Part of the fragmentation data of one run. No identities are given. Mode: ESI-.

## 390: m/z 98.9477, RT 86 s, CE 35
strong (>30%): 98.9478
weak (<5%): 57.0334 71.0123 82.9528

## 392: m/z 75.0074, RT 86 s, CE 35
strong (>30%): 75.0075
medium (5-30%): 59.9661
weak (<5%): 50.6260 50.6959 53.6820 57.8281 59.9125 72.3452

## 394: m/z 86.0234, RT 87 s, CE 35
strong (>30%): 86.0235
medium (5-30%): 53.9415 65.9218

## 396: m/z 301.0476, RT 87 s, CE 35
strong (>30%): 301.0480
medium (5-30%): 80.9640 137.0196 157.0262 177.0324 197.0390 221.0223 257.1181 261.0361 281.0413

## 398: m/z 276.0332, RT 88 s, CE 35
strong (>30%): 196.0762 276.0334
weak (<5%): 79.9560 195.9583

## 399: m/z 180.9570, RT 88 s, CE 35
strong (>30%): 74.9926 96.9589 140.9646
medium (5-30%): 78.9579 95.9749 137.0958 158.9752
weak (<5%): 66.0368 75.9933 180.9572

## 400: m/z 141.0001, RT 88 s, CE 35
strong (>30%): 63.9612 74.9925 141.0005
medium (5-30%): 75.0540 93.0333

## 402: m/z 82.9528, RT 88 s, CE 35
strong (>30%): 82.9529
medium (5-30%): 66.9580

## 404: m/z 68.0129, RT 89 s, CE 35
strong (>30%): 50.0024 68.0129
weak (<5%): 65.9973

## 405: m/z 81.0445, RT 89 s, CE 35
strong (>30%): 81.0445
medium (5-30%): 64.0180 65.0133

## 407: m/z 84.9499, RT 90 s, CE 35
strong (>30%): 84.9499
medium (5-30%): 68.9550

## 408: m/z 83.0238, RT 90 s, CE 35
strong (>30%): 66.9580 83.0238

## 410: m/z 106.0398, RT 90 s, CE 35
strong (>30%): 106.0399
medium (5-30%): 64.0181 65.0133
weak (<5%): 59.9953 66.9306 72.9223

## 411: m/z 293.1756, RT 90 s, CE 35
strong (>30%): 220.1464 221.1542 236.1051
medium (5-30%): 71.0126 96.9590 192.1148 293.1769

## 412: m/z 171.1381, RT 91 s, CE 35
strong (>30%): 171.1382
medium (5-30%): 144.0556
weak (<5%): 65.0132 89.0133 96.9589 105.0446 127.0189 127.0753 130.0400 152.9984

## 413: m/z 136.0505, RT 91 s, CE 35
strong (>30%): 67.0290 75.0650 94.0399 96.0317 100.9875 106.0399 118.0398 136.0505
medium (5-30%): 51.9817 119.1108

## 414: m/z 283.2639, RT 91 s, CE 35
strong (>30%): 283.2641
weak (<5%): 283.0641 283.1007 283.1363 283.1931

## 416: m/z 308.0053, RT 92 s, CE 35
strong (>30%): 228.0485
medium (5-30%): 308.0057
weak (<5%): 134.0059

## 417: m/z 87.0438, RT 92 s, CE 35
strong (>30%): 87.0439
weak (<5%): 61.0843 62.9863 63.0503

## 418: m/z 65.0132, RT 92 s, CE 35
strong (>30%): 65.0133
weak (<5%): 54.9683

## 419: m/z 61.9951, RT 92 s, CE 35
strong (>30%): 61.9871
medium (5-30%): 61.9952

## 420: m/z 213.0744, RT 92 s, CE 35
strong (>30%): 213.0779
medium (5-30%): 63.9612 64.9690 147.0999 149.1155
weak (<5%): 92.0493 93.0527 136.0427 141.0005 142.0041

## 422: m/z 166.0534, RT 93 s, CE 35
strong (>30%): 79.9561 166.0535
weak (<5%): 80.9639

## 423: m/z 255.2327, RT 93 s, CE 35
strong (>30%): 255.2328
weak (<5%): 255.0692 255.1056

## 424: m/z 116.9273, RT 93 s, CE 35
strong (>30%): 116.9273
medium (5-30%): 99.9245
weak (<5%): 90.0084

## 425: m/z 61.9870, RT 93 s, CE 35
strong (>30%): 61.9871
medium (5-30%): 61.9951

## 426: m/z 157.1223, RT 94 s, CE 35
strong (>30%): 157.1225
medium (5-30%): 90.9701 92.0494 93.0527 130.0400
weak (<5%): 65.0133 79.9800 89.0133 91.0289 115.0291

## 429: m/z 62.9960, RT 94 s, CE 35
strong (>30%): 62.9961

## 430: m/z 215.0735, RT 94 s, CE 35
strong (>30%): 215.0736
medium (5-30%): 65.9570 66.9648 143.9998 147.0998 149.1156
weak (<5%): 93.0526 138.0385 142.9963 144.0081

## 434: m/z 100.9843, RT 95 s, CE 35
strong (>30%): 56.9945 60.9919
medium (5-30%): 58.0286 74.9926 79.0435 79.0466 79.0936 84.9498

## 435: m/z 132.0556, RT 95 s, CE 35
strong (>30%): 67.0289 91.0289 105.0446 132.0556
medium (5-30%): 64.0181 65.0133 77.0133 81.0444 93.0001
weak (<5%): 61.9630

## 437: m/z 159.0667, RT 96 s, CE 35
strong (>30%): 65.0133 78.9176 106.0398 118.9408 119.0102 132.0556 159.0665
medium (5-30%): 99.0038 118.0400 139.0166

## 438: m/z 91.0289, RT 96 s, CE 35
strong (>30%): 91.0289
medium (5-30%): 50.0024 74.9895
weak (<5%): 59.9661 64.0180 65.0134 75.9611

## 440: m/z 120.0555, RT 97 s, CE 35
strong (>30%): 120.0555
weak (<5%): 61.9871 65.0133 65.9974 66.9422 79.0083 79.0288 79.1007 84.9281 105.0320

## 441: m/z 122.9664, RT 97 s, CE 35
strong (>30%): 56.9946 81.0445 82.0286
medium (5-30%): 58.0286 59.9840 64.0180 65.0133 71.9224 82.9529 96.0441

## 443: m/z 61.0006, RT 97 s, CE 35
strong (>30%): 60.9919

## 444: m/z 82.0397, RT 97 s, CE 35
strong (>30%): 82.0398
medium (5-30%): 65.9974 66.0085 66.9580
weak (<5%): 58.0399 61.0146 64.0181 66.0166

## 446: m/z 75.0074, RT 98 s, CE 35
strong (>30%): 75.0075
medium (5-30%): 59.9661
weak (<5%): 51.8228

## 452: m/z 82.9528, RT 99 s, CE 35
strong (>30%): 82.9529
medium (5-30%): 66.9580

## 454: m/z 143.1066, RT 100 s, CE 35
strong (>30%): 143.1068
medium (5-30%): 99.9247
weak (<5%): 75.0420 76.9901 96.0863 106.0424 109.1382 119.8697

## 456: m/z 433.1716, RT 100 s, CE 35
strong (>30%): 99.0076 151.0390 179.0341 299.0770 357.1194 433.1728
medium (5-30%): 135.0441 175.0606 226.9001 237.0772

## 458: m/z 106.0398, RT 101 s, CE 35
strong (>30%): 106.0398
medium (5-30%): 59.9953 64.0180 65.0133
weak (<5%): 52.0683 64.9316 79.0289

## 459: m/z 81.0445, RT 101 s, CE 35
strong (>30%): 81.0446
medium (5-30%): 65.0133
weak (<5%): 64.0180

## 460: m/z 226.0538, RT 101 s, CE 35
strong (>30%): 57.0334 156.0116 226.0540
medium (5-30%): 61.9871 92.0491 141.0004 182.1259 198.1859 208.1698
weak (<5%): 209.1543

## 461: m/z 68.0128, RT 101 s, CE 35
strong (>30%): 50.0024 68.0129
weak (<5%): 65.9972

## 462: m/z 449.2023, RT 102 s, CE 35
strong (>30%): 83.0490 233.1027
medium (5-30%): 81.0333 96.9588 127.0390 145.0497 449.2037

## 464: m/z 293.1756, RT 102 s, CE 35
strong (>30%): 220.1465 221.1543 236.1052
medium (5-30%): 71.0127 293.1772
weak (<5%): 96.9589 192.1147 221.2655

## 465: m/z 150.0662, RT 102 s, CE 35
strong (>30%): 67.0289 81.0446 108.0555 109.0395 150.0665
medium (5-30%): 65.0132 82.0284 91.0290 110.0471 123.0187

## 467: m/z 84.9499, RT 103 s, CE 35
strong (>30%): 84.9499
medium (5-30%): 68.9550

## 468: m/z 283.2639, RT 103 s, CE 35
strong (>30%): 283.2641
weak (<5%): 239.1652

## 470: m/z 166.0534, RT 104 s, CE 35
strong (>30%): 79.9561 166.0534
weak (<5%): 80.9639

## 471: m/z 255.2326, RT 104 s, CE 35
strong (>30%): 255.2327
weak (<5%): 255.0691 255.1054

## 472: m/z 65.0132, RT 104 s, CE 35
strong (>30%): 65.0133
weak (<5%): 64.0054 64.9690

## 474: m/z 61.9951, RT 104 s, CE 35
strong (>30%): 61.9871
medium (5-30%): 61.9952
weak (<5%): 60.9919

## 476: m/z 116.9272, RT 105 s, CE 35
strong (>30%): 116.9273
medium (5-30%): 99.9245
weak (<5%): 73.0282 90.0084

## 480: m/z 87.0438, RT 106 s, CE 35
strong (>30%): 87.0439
weak (<5%): 66.9774 68.9873

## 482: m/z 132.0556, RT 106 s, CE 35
strong (>30%): 67.0289 91.0289 132.0556
medium (5-30%): 65.0133 81.0445 93.0000 105.0447
weak (<5%): 64.0180 74.9895 106.0396

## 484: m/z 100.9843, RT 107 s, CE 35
strong (>30%): 56.9945 60.9919
medium (5-30%): 74.9927 75.0006

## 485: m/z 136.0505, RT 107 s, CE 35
strong (>30%): 65.0133 65.9973 94.0398 106.0400 136.0509
medium (5-30%): 92.0242

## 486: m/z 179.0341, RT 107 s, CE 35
strong (>30%): 135.0441 179.0341
medium (5-30%): 79.9561 93.0332 96.9589 107.0490 135.0806 138.9094 156.9202
weak (<5%): 80.9156

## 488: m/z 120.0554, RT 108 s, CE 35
strong (>30%): 120.0556
medium (5-30%): 79.0289
weak (<5%): 51.0228 61.0264 61.9870 65.0048 79.0448 93.0081

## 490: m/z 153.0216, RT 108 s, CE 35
strong (>30%): 96.9589 153.0218

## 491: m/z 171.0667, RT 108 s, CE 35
strong (>30%): 65.0133 96.9590 127.1117 144.0558 171.0668
medium (5-30%): 59.0126 71.0490 89.0133 105.0445 127.0753

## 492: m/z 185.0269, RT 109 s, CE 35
strong (>30%): 185.0271
medium (5-30%): 79.9561 121.0647 170.0035
weak (<5%): 59.0126 80.9639 87.0077 108.0205 113.0195 141.0909

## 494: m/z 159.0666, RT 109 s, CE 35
strong (>30%): 65.0133 75.0039 78.9176 95.0101 106.0398 113.0960 118.9408 132.0556 133.0096 159.0664

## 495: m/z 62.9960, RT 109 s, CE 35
strong (>30%): 62.9961
weak (<5%): 60.9919

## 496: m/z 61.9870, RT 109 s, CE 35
strong (>30%): 61.9872
medium (5-30%): 61.9952
weak (<5%): 60.9919

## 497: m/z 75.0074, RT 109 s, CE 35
strong (>30%): 75.0076
medium (5-30%): 59.9661
weak (<5%): 57.2402 72.7617

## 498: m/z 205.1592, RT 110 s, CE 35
strong (>30%): 205.1592
weak (<5%): 56.9946 59.9840 72.9683 79.9561 161.0233 161.0598 166.0535 189.1275

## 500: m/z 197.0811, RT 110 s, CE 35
strong (>30%): 153.0912 197.0814

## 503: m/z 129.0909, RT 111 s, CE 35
strong (>30%): 129.0910
weak (<5%): 57.9544 59.0127 65.0132 65.9514 71.8828

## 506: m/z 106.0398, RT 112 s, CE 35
strong (>30%): 106.0399
medium (5-30%): 64.0180 65.0133
weak (<5%): 59.9953 79.0290

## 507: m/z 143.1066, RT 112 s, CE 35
strong (>30%): 143.1067
weak (<5%): 69.9147 76.9901 99.9246 116.0241 118.8752

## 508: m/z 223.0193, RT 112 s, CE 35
strong (>30%): 119.0103 139.0167 156.9424 159.0229 163.0004 203.0129 217.2718 223.0193
medium (5-30%): 78.9577 183.0064

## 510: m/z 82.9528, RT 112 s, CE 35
strong (>30%): 82.9529
weak (<5%): 66.9580

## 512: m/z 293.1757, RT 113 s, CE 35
strong (>30%): 220.1465 221.1543 236.1052
medium (5-30%): 71.0127 192.1151 293.1777
weak (<5%): 96.9590 205.1230

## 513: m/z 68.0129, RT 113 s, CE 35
strong (>30%): 50.0024 68.0129
weak (<5%): 65.9973

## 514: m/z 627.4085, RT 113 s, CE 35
strong (>30%): 61.9871
medium (5-30%): 565.4171

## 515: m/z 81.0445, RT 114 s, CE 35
strong (>30%): 81.0446
medium (5-30%): 64.0180 65.0133

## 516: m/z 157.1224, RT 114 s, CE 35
strong (>30%): 157.1225
medium (5-30%): 90.9701 92.0493 93.0527 130.0400
weak (<5%): 65.0133 78.9720 79.9799 113.0197 115.0291

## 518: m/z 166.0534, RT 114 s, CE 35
strong (>30%): 79.9561 166.0534
weak (<5%): 80.9639

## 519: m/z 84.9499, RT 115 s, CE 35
strong (>30%): 84.9499
medium (5-30%): 68.9551

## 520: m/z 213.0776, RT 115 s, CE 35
strong (>30%): 213.0780
medium (5-30%): 63.9612 64.9690 147.0998 149.1155
weak (<5%): 92.0494 93.0527 136.0428 141.0005 142.0041

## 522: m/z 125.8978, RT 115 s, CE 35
strong (>30%): 125.8986
weak (<5%): 57.1508 95.3336 97.0891 106.5360 109.3375 110.8395 114.3566

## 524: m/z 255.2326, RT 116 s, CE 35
strong (>30%): 255.2328
weak (<5%): 255.0329

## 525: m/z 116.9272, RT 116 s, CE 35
strong (>30%): 116.9273
medium (5-30%): 99.9245
weak (<5%): 73.0282

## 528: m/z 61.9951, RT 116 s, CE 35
strong (>30%): 61.9871
medium (5-30%): 61.9952

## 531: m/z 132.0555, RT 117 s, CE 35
strong (>30%): 67.0289 91.0289 105.0446 132.0556
medium (5-30%): 50.0024 64.0180 65.0132 77.0132 81.0445 92.9999

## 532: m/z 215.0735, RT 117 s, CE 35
strong (>30%): 215.0735
medium (5-30%): 65.9570 66.9648 135.0094 147.0997 149.1154
weak (<5%): 93.0526 134.0060 142.9963 143.9998

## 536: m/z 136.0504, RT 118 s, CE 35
strong (>30%): 65.0019 96.0316 106.0397 118.0398 136.0510
medium (5-30%): 65.9972 94.0401 95.0235 109.0394

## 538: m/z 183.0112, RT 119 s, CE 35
strong (>30%): 80.9640 183.0114
medium (5-30%): 119.0491
weak (<5%): 79.9561 139.1117

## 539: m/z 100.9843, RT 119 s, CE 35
strong (>30%): 56.9946 60.9918 84.9497
medium (5-30%): 58.0286

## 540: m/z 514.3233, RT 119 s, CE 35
strong (>30%): 61.9871

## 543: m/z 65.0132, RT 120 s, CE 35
strong (>30%): 65.0133
weak (<5%): 63.9612 64.0054 64.9690

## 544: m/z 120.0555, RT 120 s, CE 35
strong (>30%): 120.0556
medium (5-30%): 79.0288
weak (<5%): 55.8944 65.0134 65.9973 104.1105 105.0320

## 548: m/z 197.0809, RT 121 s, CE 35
strong (>30%): 153.0911 197.0814
weak (<5%): 79.9562 109.0646 156.9079

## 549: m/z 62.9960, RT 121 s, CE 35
strong (>30%): 62.9961
weak (<5%): 60.9919

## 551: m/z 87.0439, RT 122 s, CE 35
strong (>30%): 87.0439
weak (<5%): 51.4436 56.9184 58.7772 59.1953

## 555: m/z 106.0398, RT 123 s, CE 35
strong (>30%): 106.0398
medium (5-30%): 64.0180 65.0133
weak (<5%): 59.9953 67.0366 82.9232

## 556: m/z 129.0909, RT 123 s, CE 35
strong (>30%): 129.0910
weak (<5%): 65.0132 66.0631 68.8937 69.9097 71.0521 83.1080

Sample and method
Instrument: Q Exactive
Preparation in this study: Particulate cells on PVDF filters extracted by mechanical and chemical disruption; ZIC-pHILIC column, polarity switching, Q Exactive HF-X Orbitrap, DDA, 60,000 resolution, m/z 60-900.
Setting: Puget Sound seawater, 8 m depth, summer
Dose: 90 nM
Latitude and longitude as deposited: 48.15 N, 123.01 W
Material: marine particulate matter on filter
Method: HILIC negative mode DDA
Time: 0 hours
Treatment: 13C7,15N-labelled homarine
Title: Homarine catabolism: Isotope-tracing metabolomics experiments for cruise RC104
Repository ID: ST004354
